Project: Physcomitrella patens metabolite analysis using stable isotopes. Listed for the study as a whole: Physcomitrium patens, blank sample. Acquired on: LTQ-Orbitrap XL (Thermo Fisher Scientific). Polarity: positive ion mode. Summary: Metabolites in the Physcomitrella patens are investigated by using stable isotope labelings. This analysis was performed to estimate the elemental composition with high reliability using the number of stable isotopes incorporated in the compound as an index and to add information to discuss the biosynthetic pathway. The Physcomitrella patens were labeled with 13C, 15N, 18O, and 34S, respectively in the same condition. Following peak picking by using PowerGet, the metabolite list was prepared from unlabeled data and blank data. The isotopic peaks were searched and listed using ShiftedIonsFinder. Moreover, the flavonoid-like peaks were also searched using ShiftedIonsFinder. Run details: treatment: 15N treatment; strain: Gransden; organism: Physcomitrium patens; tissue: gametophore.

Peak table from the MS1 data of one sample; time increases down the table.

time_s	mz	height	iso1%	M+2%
459	236.184	3.1e4	-	-
462	436.342	6.8e4	29	-
477	141.959	1.8e5	-	-
477	182.985	1.7e5	-	-
494	204.992	5.1e4	-	-
494	323.973	3.0e4	-	-
501	141.959	2.0e5	-	-
501	119.083	1.4e5	6	-
504	119.083	1.4e5	6	-
506	182.985	1.9e5	-	-
506	239.071	1.1e5	9	4
506	314.181	2.8e4	-	-
514	279.097	6.5e4	11	-
514	356.119	5.2e4	15	-
517	171.149	1.2e5	-	-
532	171.149	1.2e5	-	-
537	409.150	6.7e4	18	-
540	171.149	1.2e5	-	-
547	182.985	2.0e5	-	-
547	199.975	3.5e4	-	-
547	522.203	2.6e4	17	-
555	276.970	7.6e4	-	-
557	256.082	1.2e5	13	11
557	257.079	8.4e4	15	-
570	171.149	1.1e5	-	-
573	182.985	1.9e5	7	-
583	262.172	6.6e4	7	-
591	209.964	5.2e4	-	-
593	227.035	5.3e4	5	-
596	154.119	7.8e4	5	-
598	191.954	4.6e4	-	-
598	153.127	3.0e4	-	-
601	224.014	5.6e4	-	-
601	118.943	3.5e4	-	-
603	141.018	1.3e5	-	-
603	392.004	1.1e5	-	-
603	439.017	6.3e4	-	-
603	393.012	5.3e4	-	-
603	377.048	5.2e4	-	-
603	438.009	5.1e4	-	-
603	434.038	5.0e4	-	-
603	428.988	4.4e4	-	-
603	456.007	4.0e4	-	-
603	361.074	3.8e4	-	-
603	363.050	3.5e4	-	-
603	484.033	2.9e4	-	-
603	238.092	2.8e4	-	-
605	501.145	2.1e5	20	-
605	386.067	1.5e5	-	-
605	207.005	1.4e5	-	-
605	345.131	1.2e5	-	-
605	265.081	8.1e4	-	-
605	124.039	7.7e4	-	-
605	344.134	7.1e4	-	-
605	316.160	6.7e4	-	-
605	353.116	6.3e4	-	-
605	356.108	6.1e4	-	-
605	356.128	5.8e4	-	-
605	253.064	5.5e4	-	-
605	225.092	4.5e4	-	-
605	330.140	3.8e4	-	-
605	237.074	3.3e4	-	-
605	684.256	3.0e4	-	-
605	151.095	3.0e4	-	-
605	150.058	2.6e4	-	-
605	221.115	2.6e4	-	-
605	145.050	2.5e4	-	-
608	238.074	9.9e4	-	-
608	476.161	6.0e4	-	-
608	270.118	5.6e4	-	-
608	298.150	2.7e4	-	-
623	349.116	3.4e4	-	-
625	107.070	7.4e4	-	-
625	124.097	5.4e4	-	-
625	152.128	2.7e4	-	-
633	423.011	3.7e4	8	13
636	182.985	1.9e5	-	-
636	210.061	5.0e4	-	-
646	342.176	3.2e4	-	-
646	135.065	2.7e4	-	-
646	297.118	2.6e4	-	-
653	154.119	7.3e4	-	-
656	171.149	1.1e5	-	-
659	262.172	5.8e4	7	-
669	131.047	1.2e5	5	-
674	141.959	2.1e5	-	-
676	383.027	4.1e4	9	-
679	283.102	9.0e4	12	-
679	121.050	5.1e4	-	-
679	202.180	3.8e4	9	-
679	336.014	2.9e4	-	-
679	337.022	2.8e4	-	-
684	295.124	4.3e4	14	-
686	446.151	3.6e4	15	-
691	392.288	3.1e4	-	-
696	518.172	4.4e4	18	-
701	314.181	1.5e5	13	3
712	309.576	7.1e4	-	-
712	619.142	5.0e4	23	10
712	358.134	3.8e4	-	-
717	171.149	1.1e5	-	-
717	231.149	3.3e4	-	-
727	249.087	2.6e4	-	-
729	266.096	2.8e4	-	-
729	279.092	2.8e4	-	-
732	149.045	8.7e4	5	7
732	170.081	6.1e4	-	-
732	133.099	3.9e4	-	-
732	168.052	2.9e4	-	-
734	183.078	8.6e4	-	-
734	277.167	5.2e4	12	-
737	342.176	2.9e4	-	-
739	223.086	2.1e5	11	-
739	221.092	1.2e5	11	-
739	357.134	9.2e4	-	-
739	222.089	6.5e4	-	-
739	356.138	3.6e4	-	-
742	105.055	2.0e5	-	-
742	550.234	1.6e5	-	-
742	182.081	1.4e5	-	-
742	449.179	1.3e5	-	-
742	321.027	1.0e5	-	-
742	578.266	1.0e5	-	-
742	399.199	7.2e4	-	-
742	181.530	6.8e4	-	-
742	367.032	5.1e4	12	-
742	165.055	4.6e4	-	-
742	361.046	4.3e4	-	-
742	448.182	4.1e4	-	-
742	320.019	3.7e4	-	-
742	289.089	2.8e4	-	-
742	337.071	2.5e4	-	-
742	357.003	2.5e4	-	-
744	383.132	7.3e4	-	-
746	402.161	9.9e4	17	-
746	249.123	3.1e4	-	-
749	243.149	6.5e4	13	-
749	133.101	3.7e4	-	-
749	325.098	3.5e4	-	-
749	421.093	3.2e4	-	-
749	446.187	2.8e4	-	-
751	132.102	1.9e5	5	102
753	309.139	3.6e4	-	-
753	233.983	2.5e4	-	-
758	184.082	1.5e5	-	-
758	171.149	1.2e5	-	-
758	377.251	1.2e5	19	4
758	189.129	8.7e4	23	-
758	373.263	6.7e4	21	30
758	187.135	5.4e4	21	-
758	276.170	5.0e4	-	-
758	137.073	4.4e4	-	-
758	376.254	4.3e4	-	-
758	183.084	4.2e4	-	-
758	311.106	3.3e4	-	-
758	188.631	3.3e4	19	-
763	337.085	3.2e4	-	-
765	383.132	2.1e5	15	-
765	273.089	4.0e4	-	-
768	141.959	1.5e5	-	-
768	371.150	4.4e4	-	-
768	449.125	3.5e4	-	-
768	472.068	3.0e4	-	-
768	262.172	2.9e4	-	-
768	357.134	2.6e4	-	-
770	295.115	7.7e4	11	-
770	294.118	6.2e4	10	14
770	315.269	5.1e4	17	-
770	356.155	4.3e4	-	-
770	328.124	3.6e4	-	-
770	340.173	3.4e4	11	-
770	325.085	3.1e4	-	-
770	311.281	2.8e4	-	-
772	263.139	3.4e4	-	-
772	314.272	2.9e4	17	29
775	132.102	1.3e5	8	88
775	262.142	8.2e4	13	-
775	297.265	5.0e4	17	-
775	396.200	4.1e4	-	-
775	301.253	4.0e4	18	-
775	189.089	3.1e4	-	-
777	277.167	1.1e5	-	-
777	356.192	1.0e5	18	-
777	311.134	9.1e4	11	-
777	149.081	6.9e4	-	-
777	419.077	6.6e4	14	-
777	443.226	4.8e4	-	-
777	513.184	4.3e4	19	-
777	322.096	3.4e4	-	-
777	274.176	3.0e4	-	-
779	239.081	5.0e4	-	-
779	237.087	2.7e4	-	-
782	139.088	1.0e5	-	-
782	429.119	6.5e4	13	-
782	121.065	5.7e4	-	-
782	289.084	4.4e4	-	-
782	268.061	4.3e4	-	-
782	223.064	3.7e4	-	-
782	344.098	3.6e4	-	-
782	483.174	3.1e4	20	-
784	430.192	7.8e4	16	-
784	172.956	3.9e4	-	-
784	367.124	3.3e4	-	-
786	328.160	1.2e5	10	-
786	188.631	4.3e4	-	-
789	383.145	2.0e5	-	-
789	189.129	1.6e5	22	-
789	373.263	1.4e5	16	24
789	384.142	1.0e5	-	-
789	187.135	8.9e4	20	-
789	376.254	7.1e4	-	-
789	204.027	5.2e4	-	-
789	188.630	5.1e4	-	-
789	368.114	4.9e4	-	-
789	369.134	3.9e4	13	-
789	261.136	3.2e4	-	-
791	171.149	1.2e5	-	-
794	355.132	1.1e5	14	-
794	250.051	9.7e4	-	-
794	298.113	9.5e4	11	-
794	199.975	6.9e4	-	-
794	326.145	5.3e4	12	-
794	279.004	4.4e4	-	-
794	158.138	2.8e4	-	-
796	315.269	7.3e4	-	-
796	314.272	4.1e4	-	-
796	311.281	3.9e4	-	-
796	313.275	3.0e4	-	-
799	312.165	2.0e5	12	-
799	297.265	6.9e4	-	-
799	301.253	5.7e4	-	-
799	427.130	3.0e4	-	-
799	301.051	3.0e4	-	-
799	149.136	2.8e4	-	-
801	267.108	8.8e4	11	-
804	174.151	1.9e5	-	-
804	191.117	2.7e4	-	-
806	302.069	1.0e5	10	50
806	123.024	3.3e4	-	-
806	497.189	3.2e4	19	-
806	239.081	2.6e4	-	-
809	494.198	4.0e4	24	52
809	365.147	2.7e4	-	-
811	306.101	1.5e5	-	-
811	234.147	9.1e4	7	-
811	196.154	6.7e4	8	-
811	188.092	4.6e4	-	-
813	288.192	2.0e5	16	63
813	173.653	7.6e4	-	-
813	346.298	7.3e4	-	-
813	174.653	5.8e4	-	-
813	173.154	4.9e4	17	-
813	345.301	4.8e4	24	-
813	151.096	2.8e4	-	-
816	353.116	1.8e5	12	6
816	221.092	1.7e5	12	5
816	222.089	8.4e4	11	32
816	328.160	6.8e4	16	-
816	421.093	6.6e4	16	-
816	205.076	5.7e4	-	-
816	203.082	4.4e4	-	-
818	279.108	1.7e5	12	-
818	376.160	1.6e5	16	-
818	296.134	1.2e5	23	-
818	261.097	8.0e4	9	-
818	169.050	3.9e4	-	-
818	324.165	3.3e4	-	-
818	333.027	3.1e4	-	-
818	385.022	2.8e4	-	-
818	384.014	2.6e4	-	-
820	460.203	6.2e4	19	-
820	323.117	3.1e4	-	-
823	430.135	8.8e4	-	-
823	437.180	3.2e4	-	-
825	141.959	1.3e5	-	-
825	297.118	5.2e4	-	-
825	353.126	4.3e4	17	-
825	342.176	4.0e4	-	-
825	347.241	3.9e4	16	-
825	135.065	3.0e4	-	-
828	302.069	1.9e5	-	-
828	473.146	7.3e4	18	-
828	123.024	4.8e4	-	-
828	400.182	4.1e4	18	-
830	312.202	4.1e4	-	-
830	187.073	3.7e4	-	-
830	232.131	3.1e4	-	-
830	267.144	2.7e4	-	-
835	254.079	3.8e4	-	-
835	230.985	2.9e4	-	-
837	190.637	1.5e5	-	-
839	497.189	1.2e5	21	-
839	119.070	3.6e4	-	-
841	494.198	1.2e5	22	52
841	730.275	3.4e4	58	-
841	775.289	2.7e4	42	-
845	188.538	1.8e5	15	-
845	652.260	1.4e5	-	-
845	335.042	1.0e5	9	-
845	615.159	8.9e4	18	-
845	561.239	8.2e4	-	-
845	375.061	7.1e4	-	-
845	101.060	6.8e4	-	-
845	334.035	6.3e4	-	-
845	606.297	5.9e4	21	-
845	381.048	5.4e4	16	-
845	648.273	5.1e4	24	24
845	371.019	4.3e4	-	-
845	303.105	4.2e4	-	-
845	305.081	3.7e4	-	-
845	614.151	3.4e4	-	-
845	168.025	3.0e4	-	-
845	583.221	2.9e4	-	-
845	299.147	2.8e4	-	-
845	380.040	2.6e4	-	-
847	188.640	1.9e5	19	-
847	376.273	1.8e5	-	-
847	659.379	7.5e4	-	-
847	376.069	6.6e4	-	-
847	330.193	4.2e4	-	-
847	655.392	4.1e4	-	-
847	651.263	4.1e4	-	-
847	235.094	3.5e4	-	-
847	351.087	3.2e4	-	-
847	354.212	3.1e4	13	-
847	658.382	3.1e4	-	-
849	182.985	2.1e5	-	-
849	526.177	5.7e4	-	-
849	378.140	3.1e4	-	-
851	480.171	3.4e4	14	-
851	329.290	3.2e4	-	-
854	386.129	9.9e4	13	-
854	337.113	3.7e4	-	-
854	355.124	2.9e4	-	-
854	414.161	2.5e4	-	-
856	360.314	2.0e5	-	-
856	359.317	1.7e5	19	-
856	323.106	1.7e5	12	4
856	358.320	6.3e4	19	52
856	322.109	2.6e4	-	-
858	357.322	9.0e4	20	13
858	163.151	8.4e4	-	-
858	325.121	7.5e4	15	-
860	311.134	1.0e5	13	-
860	356.192	6.4e4	-	-
860	149.081	6.1e4	-	-
860	203.543	3.2e4	-	-
862	248.126	1.9e5	14	71
862	179.165	1.4e5	23	-
862	179.663	9.2e4	16	-
862	247.129	6.2e4	-	-
863	354.176	2.6e4	-	-
865	529.239	7.0e4	21	-
866	281.123	2.0e5	11	-
866	101.060	1.8e5	-	-
866	578.266	1.7e5	27	-
866	561.239	1.1e5	22	-
866	188.538	9.2e4	17	-
866	100.112	8.4e4	-	-
866	615.159	6.5e4	21	-
866	606.297	6.2e4	23	-
866	609.400	5.1e4	32	-
866	375.061	4.6e4	28	-
866	381.048	4.2e4	-	-
866	329.272	3.3e4	-	-
866	371.019	3.2e4	-	-
866	334.035	3.1e4	-	-
866	351.087	3.0e4	-	-
866	605.412	3.0e4	39	38
866	380.228	2.7e4	-	-
866	253.051	2.6e4	-	-
866	168.025	2.6e4	-	-
868	322.113	1.8e5	11	-
868	335.042	9.1e4	10	-
868	312.129	8.5e4	12	-
870	350.145	5.9e4	-	-
870	628.236	4.9e4	61	-
870	627.737	3.4e4	-	-
870	305.087	3.1e4	-	-
870	369.152	3.0e4	-	-
870	298.144	2.6e4	-	-
871	144.048	1.1e5	-	-
873	255.198	1.1e5	19	-
873	269.214	1.1e5	18	-
873	370.134	6.0e4	-	-
873	182.070	5.1e4	-	-
873	365.261	4.7e4	-	-
873	181.572	3.2e4	-	-
873	481.181	3.1e4	-	-
873	363.133	2.5e4	-	-
874	213.151	9.2e4	14	-
874	252.207	7.1e4	17	50
874	266.223	6.4e4	11	51
874	392.280	5.9e4	-	-
874	442.138	5.2e4	-	-
874	500.334	4.7e4	19	-
874	210.160	4.4e4	-	-
874	388.292	3.9e4	15	29
874	241.219	3.4e4	-	-
874	212.154	2.7e4	-	-
